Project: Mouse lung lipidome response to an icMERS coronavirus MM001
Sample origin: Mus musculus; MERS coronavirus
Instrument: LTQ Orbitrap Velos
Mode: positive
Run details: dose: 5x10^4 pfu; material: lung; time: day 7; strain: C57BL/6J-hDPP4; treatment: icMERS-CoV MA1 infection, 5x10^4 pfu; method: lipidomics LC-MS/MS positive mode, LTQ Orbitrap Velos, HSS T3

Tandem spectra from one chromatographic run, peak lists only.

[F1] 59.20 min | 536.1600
* 147.065/3
* 149.045/50
* 167.055/11
* 221.084/12
* 223.063/11
* 225.043/2
* 239.094/5
* 281.051/77
* 297.082/3
* 299.061/100
* 326.965/4
* 341.018/11
* 344.976/14
* 355.067/2
* 359.028/15
* 415.036/60
* 503.107/10

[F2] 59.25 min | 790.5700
* 184.040/46
* 185.032/12
* 186.023/4
* 406.323/3
* 508.506/2
* 605.661/100
* 606.589/3
* 610.779/4
* 649.585/7
* 731.583/3
* 747.632/7
* 772.877/4
* 773.878/4

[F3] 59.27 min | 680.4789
* 561.662/6
* 565.646/9
* 583.579/10
* 589.593/5
* 593.703/10
* 604.597/9
* 606.605/11
* 620.578/13
* 621.434/9
* 622.600/5
* 623.538/5
* 624.595/28
* 644.700/5
* 645.684/12
* 662.664/100
* 663.555/52
* 664.175/8
* 671.726/10

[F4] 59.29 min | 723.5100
* 120.966/3
* 133.086/4
* 146.981/14
* 180.080/2
* 184.073/100
* 185.077/26
* 186.077/14
* 224.018/2
* 291.231/3
* 292.234/3
* 504.207/3
* 551.344/2
* 552.321/2
* 598.552/14
* 599.554/7
* 603.531/7
* 608.392/3
* 625.516/5

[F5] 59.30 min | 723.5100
* 184.116/47
* 185.054/18
* 186.141/14
* 309.228/14
* 519.560/11
* 576.702/11
* 598.693/53
* 599.688/84
* 608.628/11
* 625.645/79
* 663.655/23
* 664.542/38
* 665.637/28
* 681.818/12
* 704.751/20
* 705.676/100
* 706.614/88
* 715.407/13

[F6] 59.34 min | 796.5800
* 184.045/17
* 655.684/100
* 656.436/4
* 737.757/4

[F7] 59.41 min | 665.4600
* 552.480/5
* 553.446/11
* 608.665/29
* 609.497/100
* 610.163/4
* 630.634/4
* 647.650/4

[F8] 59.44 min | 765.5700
* 184.060/100
* 185.096/39
* 186.123/28
* 509.471/16
* 523.617/9
* 580.747/32
* 614.726/9
* 623.753/9
* 624.623/37
* 645.828/12
* 664.730/17
* 667.637/41
* 705.678/24
* 706.827/11
* 707.645/31
* 747.030/17
* 747.849/56
* 748.748/16

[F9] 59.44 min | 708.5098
* 184.073/5
* 383.140/3
* 439.202/21
* 495.265/100
* 551.327/46
* 607.389/11

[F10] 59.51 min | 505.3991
* 177.172/4
* 281.287/7
* 345.418/5
* 361.248/4
* 408.479/7
* 429.430/5
* 431.495/5
* 439.727/6
* 443.441/5
* 445.528/5
* 447.302/18
* 449.438/7
* 459.436/4
* 469.876/13
* 470.571/8
* 487.521/100
* 488.455/10
* 497.209/8

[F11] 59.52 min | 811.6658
* 184.064/100
* 184.970/4
* 628.717/6
* 751.746/5
* 752.707/52
* 793.848/23

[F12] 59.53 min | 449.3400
* 85.118/15
* 86.083/12
* 99.129/15
* 141.157/52
* 151.122/7
* 289.214/20
* 290.229/62
* 291.167/100
* 307.332/9
* 308.277/12
* 309.294/24
* 347.285/7
* 386.806/9
* 389.333/16
* 405.680/9
* 413.407/12
* 431.395/62
* 432.326/26

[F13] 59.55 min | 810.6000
* 184.054/13
* 627.653/15
* 751.639/100
* 752.319/3
* 793.676/3

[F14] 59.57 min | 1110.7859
* 556.678/14
* 560.414/16
* 790.807/18
* 811.034/15
* 812.719/20
* 826.669/22
* 841.037/19
* 854.536/24
* 938.698/15
* 988.963/20
* 1008.467/17
* 1025.612/27
* 1036.697/14
* 1050.847/36
* 1053.092/20
* 1074.640/21
* 1093.117/100
* 1094.370/15

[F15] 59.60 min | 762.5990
* 184.062/100

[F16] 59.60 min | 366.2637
* 98.023/45
* 109.101/54
* 143.896/45
* 144.189/54
* 158.205/41
* 203.053/55
* 203.827/49
* 220.028/47
* 284.786/45
* 318.727/49
* 327.045/45
* 327.073/45
* 348.214/66
* 349.345/100
* 358.846/46

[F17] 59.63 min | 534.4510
* 343.275/5
* 417.486/5
* 447.525/16
* 458.445/5
* 468.667/15
* 474.523/11
* 475.449/10
* 476.584/12
* 489.592/7
* 491.249/6
* 492.557/6
* 498.526/9
* 499.513/8
* 506.534/5
* 516.617/80
* 517.540/100
* 518.527/7
* 526.190/6

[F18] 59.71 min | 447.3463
* 141.115/74
* 148.995/5
* 289.170/100
* 307.245/28

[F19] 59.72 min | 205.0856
* 163.968/100
* 198.153/37
* 205.089/41

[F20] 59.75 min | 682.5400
* 105.898/5
* 106.852/5
* 111.913/5
* 123.080/7
* 125.962/5
* 133.957/5
* 166.870/6
* 263.076/5
* 283.263/43
* 297.278/66
* 311.294/100
* 343.210/5
* 358.003/6
* 589.895/6
* 612.645/6

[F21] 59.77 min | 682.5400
* 283.318/20
* 297.249/29
* 311.345/62
* 536.692/6
* 537.673/23
* 559.565/15
* 563.557/11
* 595.561/10
* 607.364/8
* 622.538/14
* 624.617/18
* 626.505/16
* 646.755/10
* 647.703/15
* 664.607/100
* 665.661/81
* 671.017/8
* 673.785/24

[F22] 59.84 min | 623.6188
* 563.599/6
* 565.682/100
* 566.360/4
* 567.471/22
* 605.029/2
* 605.648/13
* 606.663/6

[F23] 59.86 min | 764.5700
* 102.128/4
* 125.000/3
* 184.073/100
* 185.077/25
* 186.077/11

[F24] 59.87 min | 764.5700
* 184.011/100
* 185.080/25
* 186.086/13
* 508.552/5
* 551.697/2
* 577.630/3
* 579.647/27
* 623.704/16
* 663.434/3
* 666.773/2
* 704.714/4
* 706.685/4
* 721.564/4
* 729.676/4
* 746.691/15
* 747.599/6

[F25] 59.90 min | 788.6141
* 184.106/100
* 185.062/3
* 603.649/4
* 771.749/3

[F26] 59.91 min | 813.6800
* 183.996/100
* 184.954/7
* 628.550/11
* 753.697/2
* 754.665/6
* 795.852/19

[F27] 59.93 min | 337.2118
* 169.113/4
* 179.218/5
* 207.233/5
* 237.238/12
* 239.280/5
* 247.195/6
* 259.244/5
* 261.304/4
* 263.324/12
* 277.329/53
* 278.322/7
* 279.227/7
* 291.267/9
* 295.248/28
* 296.366/6
* 301.334/6
* 319.349/100
* 320.262/10

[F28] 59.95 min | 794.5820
* 184.131/43
* 494.350/3
* 495.553/11
* 521.517/25
* 551.708/10
* 611.772/5
* 653.695/96
* 670.755/8
* 734.744/7
* 735.693/100
* 736.703/8
* 750.916/4
* 751.755/18
* 752.846/3
* 759.104/6
* 759.830/7
* 776.813/21
* 777.909/9

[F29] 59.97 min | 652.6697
* 311.315/5
* 427.659/2
* 539.608/2
* 565.681/100
* 567.324/2
* 592.652/5
* 593.486/4
* 594.497/7
* 607.650/4
* 610.525/2
* 611.704/3
* 616.581/2
* 617.486/6
* 621.906/3
* 634.744/44
* 635.582/36
* 636.468/6

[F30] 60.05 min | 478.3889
* 309.306/5
* 360.439/5
* 391.400/9
* 405.411/9
* 418.323/16
* 419.378/16
* 420.471/9
* 421.470/11
* 432.767/6
* 433.421/65
* 436.837/6
* 442.704/16
* 443.510/9
* 447.498/5
* 459.544/20
* 460.499/100
* 461.521/84
* 462.317/7

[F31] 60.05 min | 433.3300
* 98.984/100
* 109.101/2
* 149.023/12
* 154.119/2
* 208.953/6
* 210.950/8
* 415.079/3

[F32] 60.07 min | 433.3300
* 127.156/47
* 141.110/65
* 149.002/16
* 209.024/9
* 210.983/8
* 275.126/97
* 289.149/100
* 293.194/26
* 307.307/24
* 319.044/10
* 320.952/79
* 323.005/46
* 345.296/9
* 373.297/8
* 375.257/7
* 397.346/8
* 415.376/60
* 416.297/39

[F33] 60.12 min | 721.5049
* 184.128/63
* 185.086/9
* 451.405/8
* 465.543/6
* 466.496/6
* 483.732/5
* 598.775/13
* 607.825/6
* 617.559/5
* 623.724/8
* 624.666/4
* 662.591/14
* 663.602/36
* 664.387/7
* 676.922/5
* 703.898/17
* 704.769/23
* 705.617/100

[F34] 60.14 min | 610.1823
* 149.045/21
* 167.055/5
* 221.084/33
* 225.043/3
* 239.095/17
* 255.232/3
* 266.999/6
* 281.051/18
* 283.263/19
* 285.010/40
* 299.062/23
* 311.294/3
* 326.965/2
* 344.976/7
* 355.070/100
* 400.984/15
* 415.037/9
* 418.995/9

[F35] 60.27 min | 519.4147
* 251.162/4
* 281.307/3
* 351.419/4
* 379.417/4
* 431.353/3
* 443.430/4
* 445.528/5
* 453.527/14
* 459.353/7
* 460.538/4
* 461.520/11
* 473.495/6
* 484.671/3
* 487.739/3
* 491.670/4
* 501.591/100
* 502.595/17
* 511.175/6

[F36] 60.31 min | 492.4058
* 432.300/3
* 434.294/3
* 446.762/7
* 447.402/100
* 474.475/17
* 475.495/11

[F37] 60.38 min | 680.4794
* 550.557/5
* 568.502/8
* 592.397/7
* 593.587/11
* 595.209/6
* 608.567/8
* 620.305/10
* 621.340/12
* 622.695/12
* 623.510/9
* 624.551/22
* 636.168/7
* 638.051/7
* 644.591/8
* 645.635/15
* 662.641/100
* 663.587/76
* 672.425/6

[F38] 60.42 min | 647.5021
* 177.180/3
* 259.261/17
* 269.272/9
* 361.331/53
* 389.328/100
* 403.417/4
* 629.544/4

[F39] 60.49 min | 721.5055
* 184.054/100
* 185.025/9
* 384.044/4
* 482.554/4
* 580.684/3
* 597.602/4
* 606.782/14
* 623.111/4
* 633.395/7
* 636.059/7
* 661.323/20
* 663.844/9
* 675.884/3
* 685.513/4
* 702.032/4
* 703.096/12
* 703.889/23
* 704.677/14

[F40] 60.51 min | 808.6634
* 95.085/2
* 125.000/3
* 146.982/29
* 184.073/100
* 185.076/3
* 603.533/10
* 624.564/3
* 625.509/17
* 625.578/12
* 749.477/3
* 749.588/4

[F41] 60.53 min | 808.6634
* 184.048/8
* 227.204/3
* 491.445/8
* 509.481/100
* 603.649/23
* 625.595/10
* 667.722/22
* 748.839/5
* 749.666/64
* 750.672/2
* 765.717/3
* 773.782/61
* 790.651/10
* 791.737/33
* 800.084/2

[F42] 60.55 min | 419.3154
* 85.116/20
* 127.104/65
* 149.034/23
* 261.263/6
* 275.133/100
* 289.152/6
* 293.257/42
* 345.259/4
* 359.321/6
* 360.393/3
* 361.301/7
* 363.303/5
* 375.350/4
* 377.369/3
* 391.236/4
* 401.385/37
* 402.463/28
* 410.716/6

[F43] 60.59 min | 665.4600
* 309.303/5
* 311.309/6
* 312.357/2
* 552.452/5
* 553.437/11
* 607.584/2
* 608.544/21
* 609.472/100
* 610.193/5
* 630.656/11
* 647.663/10
* 648.630/4

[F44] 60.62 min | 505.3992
* 123.143/4
* 193.233/5
* 281.281/4
* 321.144/4
* 323.269/5
* 407.383/4
* 421.178/4
* 429.409/6
* 431.500/8
* 445.386/7
* 447.328/17
* 449.487/4
* 455.727/16
* 459.903/5
* 461.513/6
* 470.341/4
* 487.542/100
* 497.156/16

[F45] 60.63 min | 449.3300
* 141.119/80
* 142.165/51
* 143.153/6
* 289.220/58
* 290.301/71
* 291.272/84
* 308.334/15
* 309.318/36
* 321.303/6
* 325.760/8
* 333.345/6
* 389.372/20
* 391.449/8
* 405.224/8
* 413.506/11
* 431.418/100
* 432.349/23
* 435.651/7

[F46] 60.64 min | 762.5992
* 184.025/100
* 184.934/4
* 638.739/4
* 744.760/4
* 745.720/2

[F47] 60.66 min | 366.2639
* 204.188/18
* 249.209/10
* 261.217/6
* 265.212/7
* 279.233/14
* 280.337/11
* 288.244/10
* 306.212/20
* 307.185/13
* 308.153/6
* 309.246/24
* 321.310/13
* 330.277/10
* 331.347/22
* 340.095/9
* 348.318/95
* 349.335/100
* 350.264/6

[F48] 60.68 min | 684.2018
* 149.045/31
* 167.055/7
* 221.084/40
* 223.064/8
* 225.043/32
* 239.095/20
* 281.051/13
* 285.010/23
* 295.103/3
* 299.062/17
* 341.018/64
* 355.070/66
* 359.028/100
* 400.984/12
* 415.037/3
* 418.995/7
* 429.089/40
* 475.004/7

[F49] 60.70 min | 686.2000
* 149.045/55
* 221.084/58
* 223.079/19
* 225.043/47
* 239.095/28
* 285.009/26
* 299.061/21
* 341.018/56
* 342.018/31
* 343.016/61
* 355.070/52
* 356.071/33
* 357.068/64
* 359.028/87
* 360.029/50
* 361.026/100
* 429.088/24
* 431.087/51

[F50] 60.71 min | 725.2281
* 361.384/14
* 364.317/79
* 425.316/9
* 451.495/16
* 453.511/12
* 577.677/12
* 601.672/26
* 605.630/18
* 626.918/13
* 627.684/100
* 665.589/7
* 666.622/31
* 667.597/7
* 681.610/17
* 690.705/8
* 706.794/35
* 707.700/61
* 708.679/16

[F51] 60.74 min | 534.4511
* 393.954/8
* 405.280/5
* 408.767/5
* 419.400/5
* 450.688/7
* 468.650/10
* 474.569/17
* 475.432/15
* 476.518/14
* 484.798/6
* 488.578/5
* 498.468/9
* 499.412/8
* 506.681/7
* 516.568/100
* 517.578/89
* 518.547/9
* 526.260/7

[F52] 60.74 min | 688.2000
* 149.045/40
* 221.084/35
* 223.080/27
* 225.043/29
* 227.039/24
* 343.016/61
* 344.016/22
* 345.014/24
* 356.071/23
* 357.068/60
* 358.068/27
* 359.035/30
* 360.029/33
* 361.026/100
* 362.026/42
* 363.024/38
* 431.087/31
* 433.085/27

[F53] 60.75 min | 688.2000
* 223.169/2
* 341.163/5
* 342.152/7
* 343.155/14
* 344.118/7
* 345.180/5
* 355.204/8
* 356.183/8
* 357.199/21
* 358.175/10
* 359.177/8
* 429.281/18
* 430.261/33
* 431.257/100
* 432.212/70
* 433.183/73
* 447.233/2
* 671.157/4

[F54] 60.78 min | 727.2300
* 454.464/22
* 462.461/25
* 467.367/42
* 468.669/47
* 509.540/17
* 559.490/33
* 577.571/18
* 602.677/25
* 607.543/18
* 628.722/55
* 629.724/17
* 665.788/32
* 667.500/27
* 683.672/52
* 692.109/26
* 708.870/60
* 709.774/100
* 710.646/40

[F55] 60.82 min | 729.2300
* 390.386/35
* 392.416/9
* 455.357/26
* 456.448/24
* 484.500/9
* 565.719/14
* 566.697/9
* 630.682/9
* 668.516/11
* 669.604/35
* 670.661/16
* 671.710/21
* 685.641/29
* 693.837/19
* 694.724/12
* 710.770/40
* 711.743/100
* 712.664/16

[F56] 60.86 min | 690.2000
* 343.141/11
* 344.064/8
* 345.109/12
* 355.128/4
* 357.109/11
* 358.126/11
* 359.118/16
* 360.148/6
* 361.248/5
* 430.226/8
* 431.167/36
* 432.182/53
* 433.148/100
* 434.135/44
* 435.147/53
* 671.780/8
* 672.695/7
* 673.538/5

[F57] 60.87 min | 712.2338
* 294.317/15
* 425.379/18
* 439.377/100
* 453.468/62
* 467.522/14
* 537.610/35
* 551.709/14
* 565.684/9
* 613.728/28
* 614.696/16
* 652.348/12
* 653.666/11
* 654.617/13
* 666.629/14
* 693.747/42
* 694.696/50
* 695.539/65
* 703.177/11

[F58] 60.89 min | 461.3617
* 99.108/33
* 113.118/7
* 141.143/63
* 149.015/12
* 155.121/56
* 255.247/5
* 287.191/3
* 289.129/100
* 303.172/88
* 307.302/38
* 321.225/32
* 387.296/4
* 401.381/8
* 403.391/6
* 405.385/3
* 425.466/3
* 443.488/37
* 444.428/8

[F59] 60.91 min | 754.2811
* 364.407/17
* 391.413/9
* 392.408/30
* 393.415/8
* 481.547/9
* 571.676/12
* 612.737/18
* 613.706/68
* 655.810/16
* 656.859/17
* 694.743/24
* 695.615/100
* 709.830/16
* 710.750/92
* 711.806/83
* 735.867/28
* 736.782/65
* 737.679/16

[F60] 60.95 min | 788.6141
* 184.085/100
* 185.067/3
* 603.660/13
* 770.044/4
* 770.858/6
* 771.812/4

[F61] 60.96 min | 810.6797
* 184.021/24
* 627.669/15
* 630.667/3
* 669.649/5
* 750.917/4
* 751.648/100
* 752.507/4
* 792.774/26
* 793.750/7

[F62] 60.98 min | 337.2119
* 95.114/4
* 193.215/7
* 196.212/3
* 207.207/3
* 235.290/7
* 252.302/3
* 254.193/3
* 262.258/3
* 277.251/62
* 278.267/4
* 279.284/7
* 293.287/8
* 294.359/4
* 295.320/22
* 296.306/8
* 301.370/14
* 319.312/100
* 320.297/19

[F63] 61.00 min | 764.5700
* 184.099/100
* 185.072/32
* 186.053/15
* 465.547/16
* 467.429/76
* 491.566/100
* 493.548/19
* 575.598/55
* 579.731/53
* 623.656/44
* 640.762/16
* 704.640/28
* 705.579/16
* 706.822/13
* 729.779/22
* 746.757/48
* 747.812/46
* 748.863/9

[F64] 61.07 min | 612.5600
* 149.045/13
* 221.084/22
* 222.084/7
* 223.081/8
* 239.094/12
* 264.268/100
* 281.051/8
* 283.263/7
* 285.010/10
* 287.007/10
* 299.062/10
* 301.059/11
* 355.069/56
* 356.070/40
* 357.068/93
* 402.982/7
* 417.034/11
* 594.580/11

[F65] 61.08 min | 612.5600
* 221.077/4
* 264.329/39
* 281.130/5
* 282.179/3
* 283.261/7
* 313.326/26
* 339.358/23
* 355.167/55
* 356.156/39
* 357.157/100
* 358.155/16
* 371.244/3
* 373.243/5
* 554.581/4
* 577.666/33
* 579.298/10
* 594.800/38
* 595.689/47

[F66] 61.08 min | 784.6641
* 125.000/3
* 146.982/37
* 184.073/100
* 185.077/5
* 309.278/6
* 579.533/16
* 601.515/18
* 725.504/5

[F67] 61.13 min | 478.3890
* 123.118/4
* 311.378/4
* 359.319/3
* 361.401/4
* 390.191/6
* 391.340/11
* 404.480/4
* 407.423/3
* 418.317/7
* 419.310/8
* 420.416/7
* 433.407/38
* 434.488/4
* 442.531/9
* 443.354/5
* 450.434/3
* 460.397/100
* 461.376/60

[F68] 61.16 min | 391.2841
* 113.093/37
* 149.038/98
* 167.011/20
* 261.157/19
* 279.140/100

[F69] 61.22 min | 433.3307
* 98.984/100
* 121.101/2
* 149.023/18
* 208.952/3
* 210.950/4
* 433.336/6

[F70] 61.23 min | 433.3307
* 85.092/31
* 99.139/14
* 127.092/58
* 141.096/70
* 149.064/18
* 208.957/8
* 211.026/9
* 275.088/100
* 289.127/92
* 293.222/25
* 307.168/25
* 319.069/10
* 320.943/67
* 322.932/43
* 373.235/9
* 375.213/7
* 415.350/59
* 416.251/31

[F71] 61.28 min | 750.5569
* 95.085/8
* 133.910/2
* 146.981/20
* 184.073/19
* 185.076/4
* 245.140/3
* 354.108/4
* 361.276/5
* 387.288/4
* 424.993/3
* 454.712/4
* 476.793/3
* 500.214/3
* 586.594/7
* 603.532/5
* 626.584/100
* 661.578/4

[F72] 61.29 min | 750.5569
* 361.428/4
* 364.450/10
* 387.467/3
* 390.340/15
* 451.511/8
* 603.724/8
* 604.874/3
* 609.870/8
* 626.746/100
* 652.777/4
* 663.780/5
* 664.823/3
* 690.723/6
* 692.725/3
* 707.691/3
* 715.828/4
* 732.604/23
* 733.769/10

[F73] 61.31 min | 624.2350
* 147.066/3
* 149.045/53
* 167.055/12
* 207.032/7
* 209.011/5
* 221.084/100
* 225.043/82
* 227.022/4
* 239.095/53
* 281.051/26
* 285.010/2
* 295.103/35
* 299.062/35
* 313.114/6
* 341.018/2
* 355.070/8
* 359.029/4
* 369.122/10

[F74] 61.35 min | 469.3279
* 329.187/65
* 409.316/28
* 451.341/100
* 452.454/39
